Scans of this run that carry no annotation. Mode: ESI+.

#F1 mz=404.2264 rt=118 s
strong (>30%): 147.0749 231.1228 244.1308
medium (5-30%): 101.0761 110.0719 130.0467 168.0768 186.0850 227.1049 245.1352 249.1321 266.1289 266.1593 294.1108 299.1734 305.1424 306.1232 351.1470

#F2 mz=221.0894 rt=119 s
strong (>30%): 130.0679 132.0454 157.0787 158.0642
medium (5-30%): 103.0573 110.0727 120.0862 131.0718 133.0282 157.0523 159.0331 159.0690 175.0860 203.0900
weak (<5%): 108.0715 131.0457 146.0655 174.0651

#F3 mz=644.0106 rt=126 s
strong (>30%): 644.0112
medium (5-30%): 155.0775 199.1102 204.1339 235.0108 243.1123 244.1696 263.1014 392.1862 414.2038 440.2264 457.2014 457.2602 458.2181 477.4933 486.2152 487.2125 580.3088

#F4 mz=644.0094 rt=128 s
strong (>30%): 244.1666 330.1119 644.0086
medium (5-30%): 112.0877 147.1117 155.0821 175.1135 203.1065 226.1497 245.1713 300.1090 317.1394 457.2064 474.2237 486.2289 580.3057 581.3020 622.0231

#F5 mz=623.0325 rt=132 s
strong (>30%): 477.9889 540.0056 558.0157 623.0311
medium (5-30%): 289.9420 290.9273 331.9518 351.9587 353.9526 393.9696 395.9639 413.9770 415.9717 455.9856 457.9828 475.9927 478.9833 541.0066

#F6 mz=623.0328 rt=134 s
strong (>30%): 477.9941 540.0108 558.0217 623.0341
medium (5-30%): 289.9455 331.9570 351.9613 353.9594 393.9732 413.9789 415.9758 455.9909 457.9863 475.9968 478.9894 541.0103
weak (<5%): 287.9518 290.9281

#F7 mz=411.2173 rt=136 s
strong (>30%): 187.1069
medium (5-30%): 127.0881 136.0727 139.0990 155.0824 157.1328 211.1052 228.1319 230.1131 233.1319 237.1315 244.1342 311.1824 340.2029 361.1865 368.2001 380.2033 409.2063

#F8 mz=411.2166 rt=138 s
strong (>30%): 187.1077 311.1865
medium (5-30%): 127.0861 129.1037 136.0752 139.0826 155.0797 171.0752 188.1068 212.1037 228.1333 245.1352 283.1802 327.1355 340.2092 357.1736 368.2043 380.2066

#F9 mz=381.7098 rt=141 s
strong (>30%): 136.0752
medium (5-30%): 110.0717 119.0484 129.1015 130.0486 147.0428 181.1006 215.1392 222.1205 239.1158 239.1496 240.0968 240.1371 367.2072 379.2158
weak (<5%): 128.0834 137.0750 146.0928

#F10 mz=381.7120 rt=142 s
strong (>30%): 129.1015 136.0754 215.1381
medium (5-30%): 119.0494 129.0668 137.0789 147.0441 181.0962 239.1460 240.1330 343.2342 367.2096 379.2053
weak (<5%): 146.0910 182.0999 202.0862 211.1179 239.1147

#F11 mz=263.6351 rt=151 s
strong (>30%): 110.0717 227.1126
medium (5-30%): 111.0756 138.0664 143.1181 166.0582 181.1072 209.1039 223.1580 228.1145 234.1254 244.1635 251.1512
weak (<5%): 141.0654 157.1308 175.1175 178.1342 226.1507

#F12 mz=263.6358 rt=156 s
strong (>30%): 110.0702 227.1098
medium (5-30%): 102.0580 130.0479 130.0874 138.0661 143.1161 147.1116 156.0794 166.0609 181.1046 209.0974 234.1174 244.1698 245.1264 251.1423
weak (<5%): 116.0697 136.0722

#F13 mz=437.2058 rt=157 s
strong (>30%): 136.0703 203.0866 203.1163
medium (5-30%): 120.0785 137.0779 139.0668 204.0777 204.0976 204.1179 207.0895 207.1114
weak (<5%): 131.0670 145.0776 208.1165 212.1404 266.1195 274.1964 365.1735

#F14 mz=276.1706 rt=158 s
strong (>30%): 120.0830 175.0876 186.1307 231.1515 259.1457
medium (5-30%): 112.0783 113.0355 130.0663 157.0773 175.0616 176.0929 187.1295 203.0818 204.0883 214.1247 232.1545 260.1460 276.1706

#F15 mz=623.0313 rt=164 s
strong (>30%): 477.9887 540.0055 558.0158 623.0312
medium (5-30%): 289.9424 331.9532 351.9602 393.9705 413.9749 415.9715 455.9870 457.9836 475.9922 541.0083
weak (<5%): 353.9547 373.9624 478.9850 559.0170

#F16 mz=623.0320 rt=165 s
strong (>30%): 477.9896 540.0059 558.0172 623.0315
medium (5-30%): 289.9435 331.9544 351.9614 393.9714 413.9764 415.9728 455.9876 457.9825 475.9932 541.0078
weak (<5%): 353.9551 559.0187

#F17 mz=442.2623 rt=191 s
strong (>30%): 230.1147
medium (5-30%): 110.0755 133.0595 155.0841 185.1676 186.1681 213.0873 230.0791 231.1159
weak (<5%): 129.1005 142.0905 153.1017 157.0955 169.1312 185.1330 187.1104 192.1186 268.1228

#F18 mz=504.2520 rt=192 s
strong (>30%): 233.1275 244.1283
medium (5-30%): 136.0756 147.0512 147.0789 226.1193 227.1051 244.0960 245.1328 261.1253
weak (<5%): 130.0564 157.1066 190.0820 233.0941 235.1183 246.1425 373.1644 407.1823

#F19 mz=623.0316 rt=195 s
strong (>30%): 477.9894 540.0051 558.0152 623.0305
medium (5-30%): 289.9434 331.9535 351.9605 393.9706 413.9772 415.9736 455.9850 457.9804 475.9917 541.0087
weak (<5%): 269.9367 291.9379 311.9481 353.9550

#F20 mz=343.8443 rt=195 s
strong (>30%): 110.0710 147.1152 155.0835 217.1329 244.1647
medium (5-30%): 120.0777 127.0879 129.1010 130.0858 173.1275 226.1554 240.1323 248.1463 262.1381 263.1446 266.1638 268.1214 341.1837

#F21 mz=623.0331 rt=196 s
strong (>30%): 477.9888 540.0065 558.0161 623.0327
medium (5-30%): 289.9423 331.9548 351.9597 393.9705 413.9754 415.9728 455.9884 457.9834 475.9940 541.0093
weak (<5%): 269.9384 329.9583 373.9633 478.9943

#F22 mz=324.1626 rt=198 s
strong (>30%): 272.1349
medium (5-30%): 110.0705 178.0879 183.1476 200.1514 213.0877 229.1542 231.1232 255.1099 271.1540 273.1372
weak (<5%): 120.0807 130.0496 141.1005 183.1228 201.0880 210.0914 232.1272

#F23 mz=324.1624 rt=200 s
strong (>30%): 272.1353
medium (5-30%): 110.0714 174.1371 178.0917 183.1483 200.1501 213.0893 229.1546 231.1234 254.1233 255.1099 271.1487 273.1402
weak (<5%): 175.1196 183.1263 195.0773 245.1468 274.1401

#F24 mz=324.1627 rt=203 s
strong (>30%): 272.1355
medium (5-30%): 112.0865 183.1496 200.1511 213.0880 229.1542 255.1100 271.1503 273.1395
weak (<5%): 110.0711 131.0165 183.1239 195.0781 210.0884 212.1022 227.1149 244.1415 254.1266

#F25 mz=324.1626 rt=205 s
strong (>30%): 272.1353
medium (5-30%): 110.0715 183.1496 200.1512 213.0875 229.1536 255.1128 273.1368
weak (<5%): 112.0875 178.0907 183.1226 195.0746 199.0723 210.0908 212.1067 227.1162 269.1606 271.1539

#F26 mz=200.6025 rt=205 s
strong (>30%): 103.0551 110.0720 120.0806
medium (5-30%): 111.0751 121.0823 162.1017
weak (<5%): 104.0561 129.1033 131.0475 132.0786 138.0678 146.9589 149.0684 153.9566 156.1783 163.1082 166.0651 167.0589

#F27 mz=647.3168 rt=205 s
strong (>30%): 583.3206 647.3230
medium (5-30%): 112.0866 227.1138 229.1578 244.1406 255.1104 272.1379 338.1383 355.1733 453.2194 470.2316 534.2335 556.3077 566.2989 584.3209 585.3306 630.2961

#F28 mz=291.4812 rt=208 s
strong (>30%): 110.0721 129.1030 227.1144
medium (5-30%): 104.0543 111.0732 120.0820 136.0756 143.0829 156.0758 166.0624 181.1096 191.0872 209.1028 228.1168 240.1319 251.1521
weak (<5%): 157.1077 175.1204

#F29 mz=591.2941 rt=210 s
strong (>30%): 223.1573 332.1444
medium (5-30%): 110.0725 157.0975 178.1359 185.0938 187.1085 224.1601 235.0924 244.1255 251.1491 257.1613 314.1398 333.1464 361.1983 379.2093 589.3052 591.2974

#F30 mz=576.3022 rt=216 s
strong (>30%): 217.1188 314.1735
medium (5-30%): 110.0722 155.0930 218.1213 235.1208 249.0979 266.1263 315.1731 363.1788 419.7229 500.2393 573.3198 576.3061
weak (<5%): 314.1020 364.1827 405.7266 420.2237

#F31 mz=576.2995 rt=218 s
strong (>30%): 217.1170 314.1700
medium (5-30%): 110.0714 155.0909 218.1205 235.1170 266.1238 315.1703 363.1765 419.7196 500.2355 573.3138 576.3002
weak (<5%): 183.1471 195.1112 244.1282 249.0974 405.7228

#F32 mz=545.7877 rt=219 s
strong (>30%): 155.0810 203.1026 260.1242
medium (5-30%): 127.0866 204.1054 242.1131 261.1268 311.1824 366.6931 367.1953 368.2023 373.1718 545.7841
weak (<5%): 169.1334 171.0756 374.1769 402.2294 465.2565

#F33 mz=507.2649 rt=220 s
strong (>30%): 110.0715 244.1651
medium (5-30%): 129.1018 147.1128 155.0915 217.1334 226.1544 245.1278 245.1684 248.1503 266.1606 274.1528 371.6885 377.1911 391.2347 395.2034 488.2860 507.2643

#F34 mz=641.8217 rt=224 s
strong (>30%): 217.1184 314.1711
medium (5-30%): 235.1191 269.1072 315.1743 363.1768 380.1711 380.6727 397.1648 485.2406 573.3145 641.8234
weak (<5%): 218.1210 391.1714 428.6987 471.2419 485.7424 631.2775

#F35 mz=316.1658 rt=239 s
strong (>30%): 272.1349
medium (5-30%): 102.0919 183.1237 200.1500 213.0870 227.1136 229.1540 255.1087 273.1379
weak (<5%): 104.0538 112.0876 123.1171 157.1083 183.1477 195.0768 304.1753

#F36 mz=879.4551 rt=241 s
strong (>30%): 454.2290 511.2502 879.4563
medium (5-30%): 155.0813 187.1069 268.1278 325.1503 357.1757 455.2319 505.2760 512.2531 523.2880 693.3572 721.3886 722.3904
weak (<5%): 256.1283 341.2174 456.2348

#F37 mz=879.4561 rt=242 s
strong (>30%): 454.2282 511.2492 879.4532
medium (5-30%): 155.0804 187.1073 268.1288 325.1494 341.2157 357.1750 455.2313 505.2719 512.2524 523.2859 693.3555 721.3849
weak (<5%): 183.1474 256.1271 722.3881

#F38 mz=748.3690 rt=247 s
strong (>30%): 217.1329 244.1650 488.2850 746.3499 748.3644
medium (5-30%): 147.1136 226.1544 233.0955 245.1280 245.1686 261.0901 358.1419 391.2337 489.2875 682.3528 683.3546 730.3550
weak (<5%): 259.0753

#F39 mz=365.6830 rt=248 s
strong (>30%): 120.0822 129.1049 167.0824 217.1307 244.1630
medium (5-30%): 110.0722 136.0776 147.1114 155.0824 156.0743 157.1056 171.0757 183.1484 185.1623 226.1532 245.1264 263.1414 279.1306

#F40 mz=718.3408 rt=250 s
strong (>30%): 428.2153 718.3410
medium (5-30%): 110.0731 116.0725 235.1213 245.0797 253.1326 270.1487 341.1826 457.1577 586.2026 597.3171 597.8219 598.3202 646.8083 660.8071 661.3122 716.3693

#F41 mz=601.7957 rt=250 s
strong (>30%): 203.1014 373.1727 599.3332
medium (5-30%): 155.0790 171.0744 183.1222 217.1210 226.1180 227.1015 244.1293 245.1154 260.1241 261.1219 288.1562 374.1772 439.2425
weak (<5%): 302.1664 547.2617

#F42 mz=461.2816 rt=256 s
strong (>30%): 110.0685 178.1304 223.1541 251.1491
medium (5-30%): 111.0731 183.1481 206.1248 211.1436 224.1571 252.1571
weak (<5%): 138.0666 166.0532 179.1360 217.1298 234.1157 330.1957 331.1872 348.2068

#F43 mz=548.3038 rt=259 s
strong (>30%): 136.0782 183.1517 211.1474 286.1803
medium (5-30%): 116.0754 129.1033 184.1561 189.1292 212.1070 212.1484 229.1576 233.1301 235.1092 235.1494 245.1303 261.1225 263.1458 287.1827

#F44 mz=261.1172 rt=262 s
strong (>30%): 107.0449 136.0693 154.0651 155.0742
medium (5-30%): 98.0567 108.0494 113.0660 119.0447 137.0734 147.0347 170.0530 188.0971
weak (<5%): 114.0474 120.0753 132.0726 153.0574 159.0844 233.1086

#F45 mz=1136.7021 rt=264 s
strong (>30%): 907.5948 1136.7153
medium (5-30%): 468.2642 581.2612 581.3596 680.3408 680.4301 681.4355 808.4191 808.5190 809.5085 907.4594 907.5272 908.4596 908.6041 909.4447 909.5090 909.5550

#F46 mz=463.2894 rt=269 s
strong (>30%): 226.1213 339.2040
medium (5-30%): 115.0878 118.0881 129.1036 197.1304 198.1260 215.1403 227.1251 228.1695 229.1533 231.1714 243.1378 263.1419 311.2095 340.2070 440.2529 453.2802

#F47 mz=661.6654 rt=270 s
strong (>30%): 244.1303 245.1159 341.1816
medium (5-30%): 120.0816 147.0783 195.1116 217.1339 229.1534 269.1073 278.1502 296.1617 342.1844 380.1720 395.2283 397.1681 485.2359 489.2344 526.2688

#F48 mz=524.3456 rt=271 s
strong (>30%): 169.1345 197.1307
medium (5-30%): 116.0712 170.1377 185.1662 198.1340 211.1462 213.1618 215.1411 310.2166 312.1967
weak (<5%): 183.1499 186.1691 214.1638 229.1573 311.2230 313.1998 409.2878

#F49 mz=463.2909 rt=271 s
strong (>30%): 226.1227 339.2086
medium (5-30%): 115.0892 118.0886 129.1050 183.1531 197.1319 198.1263 215.1430 227.1226 229.1632 231.1786 243.1398 263.1429 311.2096 339.1718 340.2081 453.2921

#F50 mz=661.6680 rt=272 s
strong (>30%): 244.1295 341.1823
medium (5-30%): 120.0826 147.0775 195.1181 217.1325 245.1227 246.1217 269.1082 278.1485 296.1652 342.1775 380.1669 395.2280 397.1689 461.2349 462.2370 485.2322

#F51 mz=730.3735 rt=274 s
strong (>30%): 244.1517 244.1780
medium (5-30%): 129.0944 147.1070 147.1195 217.1215 217.1456 226.1434 226.1676 245.1498 245.1808 340.1099 340.1502 391.2548 459.2314 488.2546 488.3127
weak (<5%): 391.2023

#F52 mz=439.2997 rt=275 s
strong (>30%): 183.1552 211.1516
medium (5-30%): 116.0735 184.1573 212.1537 229.1620 324.2007 324.2450 326.2169
weak (<5%): 98.0648 126.0580 230.1673 326.1749

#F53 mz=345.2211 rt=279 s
strong (>30%): 110.0646 223.1438 229.1419 251.1373
medium (5-30%): 111.0716 116.0652 138.0598 166.0568 166.0841 178.1298 183.1385 183.1649 206.1277 211.1510 224.1489 234.1120 252.1515 330.1763

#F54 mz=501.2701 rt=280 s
strong (>30%): 136.0732 169.1276 169.1455 181.0952 197.1306 215.1354 229.1633 230.1033 292.1328
medium (5-30%): 127.0834 155.0869 226.1195 226.1449 230.1278 249.1505 272.1559 272.1780 421.2040

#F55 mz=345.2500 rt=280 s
strong (>30%): 110.0682 110.0869 223.1539 229.1549 251.1484
medium (5-30%): 178.1311 183.1490 206.1272 211.1439 224.1559 230.1568 234.1217 252.1524 330.1904
weak (<5%): 116.0688 138.0622 166.0599 319.2116

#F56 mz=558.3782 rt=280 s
strong (>30%): 263.1507 360.1681 360.2433
medium (5-30%): 126.0627 171.1585 195.1216 264.1525 361.1726 361.2477
weak (<5%): 98.0663 166.0959 167.1046 167.1281 199.1286 199.1512 362.1664

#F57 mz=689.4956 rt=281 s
strong (>30%): 223.1477 229.1465 251.1452
medium (5-30%): 110.0700 178.1241 183.1454 211.1353 230.1481 252.1396 439.2793 461.2808 689.4987
weak (<5%): 224.1428 244.1221 342.2297 342.2509 440.2721 462.2803

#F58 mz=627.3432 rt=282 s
strong (>30%): 229.1514 286.1727 383.2132
medium (5-30%): 127.0866 155.0804 183.1446 217.1325 230.1540 245.1229 252.1347 287.1786 302.1439 337.2164 337.2547 384.2194 530.2679 530.3515
weak (<5%): 218.1349

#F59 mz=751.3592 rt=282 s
strong (>30%): 215.1283 340.1427 453.2222
medium (5-30%): 216.1292 226.1074 261.1070 263.1235 316.1736 326.1555 409.2150 425.2278 489.2094 537.2650 635.3168 636.3190 638.3138 653.3327 654.3436

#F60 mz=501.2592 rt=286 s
strong (>30%): 230.1066
medium (5-30%): 133.0619 136.0677 155.0761 183.1434 213.0798 217.1261 231.1066 233.1166 233.1322 245.1227 252.1186 252.1665 261.1164 301.1804 337.2050 337.2692 365.2056

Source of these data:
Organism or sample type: Cutibacterium acnes
Instrument: maXis
Run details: material: culture XAD16 extract; setting: anaerobic; strain: KPA171202; method: C18 reversed phase, maXis Q-TOF, ESI positive; extract: methanol-water (4:1); medium: BHI with XAD16; treatment: monoculture
Title: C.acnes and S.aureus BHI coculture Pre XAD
